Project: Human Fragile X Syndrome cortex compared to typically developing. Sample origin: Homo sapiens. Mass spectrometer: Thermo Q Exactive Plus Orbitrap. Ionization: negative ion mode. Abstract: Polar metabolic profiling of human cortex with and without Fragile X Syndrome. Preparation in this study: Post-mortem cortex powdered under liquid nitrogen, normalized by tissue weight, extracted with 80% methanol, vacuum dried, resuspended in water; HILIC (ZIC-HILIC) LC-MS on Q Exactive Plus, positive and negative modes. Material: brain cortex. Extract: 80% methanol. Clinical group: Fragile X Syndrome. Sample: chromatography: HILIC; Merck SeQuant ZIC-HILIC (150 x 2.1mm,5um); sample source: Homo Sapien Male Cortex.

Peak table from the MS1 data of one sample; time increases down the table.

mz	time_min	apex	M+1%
225.149	1.81	3.8e4	-
165.018	1.81	3.6e4	-
624.315	1.81	3.1e4	-
973.036	1.81	2.9e4	-
452.278	1.81	1.8e5	-
410.239	1.81	7.9e4	-
393.229	1.81	5.3e4	-
285.207	1.81	4.0e4	-
604.326	1.81	3.9e4	48
509.157	1.81	3.4e4	-
209.094	1.83	1.9e5	-
367.213	1.83	1.6e5	27
500.279	1.83	8.5e4	-
213.149	1.83	8.4e4	-
584.358	1.83	8.3e4	-
432.312	1.83	7.1e4	30
81.338	1.83	6.2e4	-
187.133	1.83	5.9e4	-
80.300	1.83	5.4e4	-
270.208	1.83	5.2e4	-
724.025	1.83	5.1e4	-
507.141	1.83	4.7e4	-
80.263	1.83	4.4e4	-
241.144	1.83	4.4e4	-
721.681	1.83	4.2e4	-
248.973	1.83	3.9e4	-
409.236	1.85	2.7e5	-
155.107	1.85	8.2e4	-
270.117	1.85	7.6e4	-
153.091	1.85	6.4e4	-
199.133	1.85	6.4e4	-
554.310	1.85	5.9e4	-
273.135	1.85	4.1e4	-
213.113	1.85	4.1e4	-
158.046	1.85	3.7e4	-
123.901	1.85	3.7e4	-
283.155	1.85	3.5e4	-
236.078	1.85	3.1e4	-
183.102	1.85	2.9e4	-
353.233	1.86	1.3e5	29
